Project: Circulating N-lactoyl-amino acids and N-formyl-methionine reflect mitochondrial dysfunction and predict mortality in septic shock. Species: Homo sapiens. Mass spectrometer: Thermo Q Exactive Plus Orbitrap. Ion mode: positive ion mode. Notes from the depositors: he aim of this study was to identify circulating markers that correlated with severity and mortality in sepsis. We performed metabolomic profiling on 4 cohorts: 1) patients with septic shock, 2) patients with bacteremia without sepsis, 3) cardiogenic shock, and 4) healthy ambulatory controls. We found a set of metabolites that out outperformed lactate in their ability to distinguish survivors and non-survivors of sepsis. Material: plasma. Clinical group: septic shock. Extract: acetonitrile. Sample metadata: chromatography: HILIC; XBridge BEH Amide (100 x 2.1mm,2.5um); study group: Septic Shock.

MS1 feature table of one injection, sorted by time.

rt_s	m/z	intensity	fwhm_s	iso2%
338	503.056	1.5e6	6	-
338	330.819	1.5e6	21	-
338	630.781	6.2e5	12	-
338	668.736	4.6e5	10	89
338	336.128	4.6e5	7	-
338	601.033	4.4e5	5	-
338	505.054	4.0e5	5	-
338	345.058	3.0e5	5	-
338	699.010	2.2e5	3	-
338	267.074	1.8e5	5	-
338	327.072	1.7e5	6	-
338	305.030	1.6e5	7	-
338	534.785	1.5e5	9	-
338	246.237	1.3e5	7	-
338	476.763	1.1e5	9	-
338	476.781	1.0e5	5	-
339	396.022	1.1e6	6	-
339	477.264	8.7e5	3	-
339	178.951	7.9e5	7	-
339	391.931	7.6e5	6	-
339	468.207	7.3e5	3	-
339	494.000	6.0e5	6	-
339	210.122	5.2e5	7	-
339	276.928	4.1e5	6	-
339	489.908	3.4e5	6	-
339	136.958	3.1e5	7	-
339	632.760	2.9e5	9	-
339	393.929	2.7e5	5	-
339	98.926	2.7e5	21	-
339	229.118	2.6e5	8	-
339	587.885	2.5e5	5	-
339	495.997	2.2e5	5	-
339	235.931	2.0e5	6	-
339	591.975	1.8e5	5	-
339	201.066	1.7e5	5	-
339	172.166	1.5e5	6	-
339	256.300	1.4e5	10	-
339	272.977	1.3e5	8	-
339	708.674	1.3e5	8	-
339	672.717	1.1e5	8	-
340	102.055	1.6e6	7	-
340	293.954	1.2e6	7	-
340	233.933	8.5e5	7	-
340	74.060	8.5e5	6	-
340	222.941	7.9e5	6	-
340	165.131	7.4e5	7	-
340	361.173	5.7e5	5	-
340	366.139	5.5e5	5	-
340	260.897	4.7e5	6	-
340	331.910	3.8e5	7	-
340	170.163	3.3e5	7	-
340	295.952	3.0e5	6	-
340	393.911	2.0e5	5	-
340	333.889	2.0e5	7	-
341	170.058	8.8e5	5	-
341	355.012	6.9e5	7	-
341	412.764	3.7e5	10	-
341	392.968	3.4e5	6	-
341	474.765	3.2e5	12	-
341	572.741	2.1e5	7	-
341	414.762	1.5e5	10	-
341	84.044	1.4e5	10	-
341	209.090	1.3e5	7	-
341	634.740	1.2e5	8	-
343	204.978	1.2e6	5	-
343	317.056	1.0e6	7	-
343	314.787	9.3e5	7	-
343	232.842	9.2e5	9	-
343	276.832	8.3e5	8	-
343	376.788	5.7e5	7	-
343	316.785	3.3e5	8	-
343	83.060	2.5e5	6	-
343	278.830	2.5e5	8	-
343	338.832	1.8e5	8	-
344	241.155	2.6e5	5	-
344	100.076	1.5e5	14	-
345	78.046	1.4e6	5	-
345	180.003	1.0e6	9	-
345	414.897	6.3e5	6	-
346	164.029	1.6e6	7	-
346	275.154	1.5e6	6	-
346	266.923	1.4e6	3	-
346	165.100	9.7e5	5	-
346	175.140	9.6e5	5	-
346	204.013	8.5e5	3	-
346	244.006	7.1e5	3	-
346	348.926	5.7e5	7	-
346	137.029	5.6e5	5	-
346	660.907	5.6e5	5	-
346	578.903	5.3e5	5	-
346	206.076	4.4e5	3	-
347	546.955	1.6e6	7	-
347	389.973	1.6e6	5	-
347	628.958	1.1e6	8	-
347	800.951	1.1e6	6	-
347	776.990	1.0e6	7	-
347	710.961	9.2e5	10	-
347	309.977	7.6e5	5	-
347	858.993	6.7e5	6	-
347	652.919	4.9e5	6	-
347	288.079	4.5e5	7	-
347	246.033	4.3e5	7	-
347	940.995	4.0e5	5	-
347	546.474	3.6e5	6	-
347	722.942	3.4e5	9	-
347	614.985	3.3e5	5	-
347	611.918	2.7e5	5	-
348	575.977	1.3e6	7	-
348	104.987	9.3e5	7	-
348	87.977	8.5e5	30	-
348	763.943	5.0e5	9	-
348	792.963	5.0e5	7	-
348	886.948	3.6e5	5	-
350	743.976	1.7e6	6	-
350	187.004	1.4e6	8	-
350	534.975	1.0e6	7	-
350	772.997	9.2e5	7	-
350	825.979	8.0e5	7	-
350	186.984	7.2e5	21	-
350	698.980	7.0e5	9	-
350	657.979	6.2e5	7	-
350	720.015	5.7e5	6	-
350	640.939	5.7e5	8	-
350	739.983	5.2e5	5	-
350	486.488	5.2e5	10	-
350	558.936	5.1e5	8	-
350	802.017	4.8e5	8	-
350	845.947	4.4e5	5	-
350	874.967	3.8e5	6	-
350	350.972	2.9e5	11	-
350	244.954	2.5e5	8	-
351	690.994	1.7e6	13	-
351	731.995	1.3e6	7	-
351	365.105	1.2e6	5	-
351	268.979	1.2e6	28	-
351	813.999	9.4e5	6	-
351	650.494	8.9e5	6	-
351	878.962	8.2e5	6	-
351	609.493	7.9e5	16	-
351	587.957	7.6e5	8	-
351	350.984	7.4e5	15	-
351	669.960	7.2e5	6	-
351	681.940	6.9e5	6	-
351	855.001	6.6e5	7	-
351	691.496	6.2e5	13	-
351	703.476	6.2e5	7	-
351	75.444	5.8e5	7	-
351	907.983	4.8e5	13	-
351	568.993	4.8e5	15	-
351	599.937	4.7e5	5	-
351	638.012	4.6e5	7	-
351	622.976	4.4e5	7	-
351	517.935	4.0e5	7	-
351	814.501	3.6e5	10	-
351	937.002	3.5e5	9	-
351	272.006	3.4e5	26	-
351	833.965	3.3e5	5	-
351	78.107	3.1e5	21	-
351	436.012	2.8e5	9	-
351	354.009	2.3e5	14	-
352	184.980	1.4e6	5	-
352	333.139	1.3e6	6	-
352	162.998	1.2e6	5	-
352	268.975	6.7e5	26	-
352	269.146	6.3e5	7	-
352	432.974	5.5e5	11	-
352	433.035	5.5e5	25	-
352	500.992	5.5e5	16	-
352	186.981	4.0e5	26	-
352	582.995	3.9e5	17	-
352	299.009	3.5e5	18	-
352	226.976	3.1e5	7	-
352	186.966	2.7e5	26	-
352	745.623	2.2e5	25	-
352	761.519	2.2e5	9	-
352	128.905	1.7e5	7	-
353	371.020	1.1e6	7	-
353	105.028	7.7e5	6	-
353	289.017	6.2e5	6	-
353	535.027	5.3e5	7	-
353	734.018	5.1e5	5	-
353	554.998	3.6e5	9	-
354	707.020	1.7e6	5	-
354	187.004	1.7e6	22	-
354	765.062	1.7e6	6	-
354	359.091	1.7e6	5	-
354	605.100	1.5e6	5	-
354	523.097	1.5e6	5	-
354	687.103	1.4e6	5	-
354	570.012	1.4e6	6	-
354	529.011	1.3e6	6	-
354	459.031	1.2e6	5	-
354	377.028	1.2e6	6	-
354	789.023	1.2e6	5	-
354	581.992	1.1e6	6	-
354	611.013	1.0e6	7	-
354	847.064	1.0e6	6	-
354	253.015	9.9e5	6	-
354	540.991	9.2e5	6	-
354	652.015	7.8e5	6	-
354	871.026	7.8e5	5	-
354	499.990	7.3e5	7	-
354	663.995	7.0e5	6	-
354	634.975	6.3e5	6	-
354	135.003	6.3e5	29	-
354	603.035	6.2e5	6	-
354	552.971	6.1e5	7	-
354	693.017	6.1e5	5	-
354	929.068	6.0e5	5	-
354	541.033	5.9e5	6	-
354	101.071	5.8e5	5	-
354	648.978	5.6e5	6	-
354	566.975	5.5e5	6	-
354	488.009	5.4e5	7	-
354	745.998	4.9e5	7	-
354	705.001	4.5e5	5	-
354	570.514	4.4e5	5	-
354	297.005	4.2e5	6	-
354	798.981	4.1e5	5	-
354	730.980	4.1e5	6	-
354	617.030	3.9e5	6	-
354	171.076	3.4e5	5	-
354	470.968	3.4e5	5	-
354	675.976	3.4e5	11	-
354	605.953	2.4e5	5	-
354	523.951	2.4e5	5	-
354	978.003	2.1e5	10	-
355	622.995	6.9e5	5	-
355	593.973	6.7e5	7	-
355	400.989	6.3e5	6	-
355	172.980	5.6e5	28	-
355	318.986	5.2e5	6	-
355	269.022	5.1e5	25	-
355	716.977	5.0e5	7	-
355	304.026	4.5e5	7	-
355	511.970	4.5e5	7	-
355	75.444	4.1e5	11	-
355	610.056	2.9e5	9	-
355	102.055	2.0e5	7	-
356	364.047	8.5e5	9	-
356	128.948	7.5e5	15	-
356	110.071	7.2e5	8	-
356	105.004	6.9e5	9	-
356	446.049	5.9e5	9	-
356	269.048	4.2e5	28	-
356	128.947	3.3e5	15	-
358	282.044	1.3e6	10	-
358	498.971	2.0e5	5	-
359	235.027	1.1e6	6	-
359	232.017	1.0e6	7	-
359	106.050	9.2e5	6	-
359	109.060	9.0e5	6	-
359	104.956	7.3e5	21	-
359	241.154	7.2e5	6	-
359	396.023	7.0e5	7	-
359	399.033	5.8e5	6	-
359	253.999	5.7e5	6	-
359	481.036	5.7e5	6	-
359	340.991	5.6e5	5	-
359	919.963	5.6e5	8	-
359	257.009	5.2e5	5	-
359	337.981	4.5e5	6	-
359	268.850	4.4e5	13	-
359	419.984	4.4e5	5	-
359	478.026	4.2e5	6	-
359	528.053	4.0e5	8	-
359	422.994	3.7e5	5	-
359	186.909	3.7e5	28	-
359	669.960	3.2e5	7	-
359	193.009	2.9e5	6	-
359	263.137	2.7e5	6	-
359	87.218	2.1e5	15	-
359	388.007	1.7e5	8	-
359	105.064	1.4e5	16	-
360	341.031	1.6e6	6	-
360	423.034	6.8e5	7	-
360	281.009	6.0e5	6	-
360	587.040	5.7e5	5	-
360	199.006	5.7e5	6	-
360	563.038	2.8e5	5	-
360	192.999	2.2e5	6	-
361	133.061	1.7e6	7	-
361	259.028	1.5e6	7	-
361	362.095	1.1e6	5	-
361	296.066	9.8e5	5	-
361	184.073	8.5e5	5	-
361	414.108	7.5e5	7	-
361	105.005	6.8e5	8	-
361	332.106	6.5e5	5	-
361	505.036	6.2e5	6	-
361	109.026	5.5e5	6	-
361	364.992	4.4e5	9	-
361	517.935	2.6e5	7	-
362	261.046	1.2e6	5	-
362	321.017	6.4e5	6	-
362	810.917	4.4e5	22	-
362	604.433	4.3e5	16	-
362	378.921	4.1e5	20	-
362	517.990	3.9e5	26	-
362	269.150	2.6e5	11	-
362	722.942	2.1e5	11	-
363	239.014	1.6e6	6	-
363	217.082	1.0e6	5	-
363	239.064	8.4e5	5	-
363	128.904	2.5e5	17	-
363	833.900	2.1e5	6	-
363	269.031	2.0e5	7	-
363	74.096	1.8e5	16	-
365	492.907	9.0e5	15	-
365	534.411	2.2e5	17	-
365	774.858	2.2e5	10	-
365	178.009	2.1e5	15	-
365	938.863	2.0e5	9	-
365	733.856	2.0e5	10	-
365	775.924	1.3e5	9	-
366	192.024	1.5e6	5	-
366	170.092	1.4e6	6	-
366	159.076	1.3e6	5	-
366	214.006	1.2e6	5	-
366	438.916	9.9e5	18	-
366	574.911	8.1e5	16	-
366	214.056	7.7e5	6	-
366	460.924	5.6e5	18	-
366	709.895	4.8e5	15	-
366	627.892	4.1e5	14	-
366	378.063	3.6e5	9	-
366	242.048	3.0e5	5	-
366	680.874	2.9e5	11	-
366	803.878	2.7e5	15	-
366	296.060	2.5e5	7	-
366	598.871	2.5e5	8	-
366	657.414	2.4e5	9	-
366	610.853	2.2e5	7	-
366	266.607	1.9e5	9	-
366	105.581	1.7e5	17	-
367	384.073	1.8e6	6	-
367	832.900	1.0e6	15	-
367	750.897	8.5e5	15	-
367	105.029	7.0e5	9	-
367	466.076	6.6e5	5	-
367	548.079	5.2e5	7	-
367	630.082	5.1e5	6	-
367	542.927	4.8e5	17	-
367	545.889	4.2e5	15	-
367	227.000	3.9e5	9	-
367	106.972	3.5e5	25	-
367	451.906	3.4e5	15	-
367	200.975	3.2e5	14	-
367	187.010	2.8e5	24	-
367	520.945	2.7e5	18	-
367	510.937	2.7e5	11	-
367	575.412	2.6e5	14	-
367	856.861	2.6e5	11	-
367	628.958	2.4e5	7	-
367	169.980	2.3e5	16	-
367	616.413	2.2e5	9	-
367	272.957	2.0e5	12	-
368	264.119	1.0e6	5	-
368	130.958	9.7e5	28	-
368	668.894	8.8e5	17	-
368	182.115	8.7e5	6	-
368	518.966	8.6e5	21	-
368	738.917	8.6e5	16	-
368	697.915	8.4e5	17	-
368	551.451	7.4e5	17	-
368	646.912	6.1e5	17	-
368	439.925	5.9e5	9	-
368	624.930	4.3e5	22	-
368	469.448	4.0e5	16	-
368	684.925	3.9e5	17	-
368	105.000	3.8e5	26	-
368	563.431	3.5e5	17	-
368	868.958	3.2e5	16	-
368	427.945	3.0e5	17	-
368	104.977	2.8e5	28	-
368	739.417	2.8e5	16	-
368	399.927	2.7e5	17	-
368	792.400	2.6e5	8	-
368	780.420	2.6e5	16	-
368	178.993	2.5e5	13	-
368	870.938	2.5e5	8	-
368	973.447	2.3e5	16	-
368	639.873	1.8e5	13	-
368	598.991	1.6e5	9	-
368	284.964	1.3e5	10	-
369	685.934	1.7e6	17	-
369	270.977	1.2e6	29	-
369	599.015	9.8e5	8	-
369	931.943	8.2e5	7	-
369	681.018	7.6e5	7	-
369	902.922	5.9e5	9	-
369	728.914	5.8e5	15	-
369	674.456	5.0e5	17	-
369	984.926	4.6e5	7	-
369	727.437	4.5e5	17	-
369	879.462	4.2e5	6	-
369	251.983	4.2e5	28	-
369	165.063	3.7e5	35	-
369	891.443	3.2e5	8	-
369	950.961	3.0e5	26	-
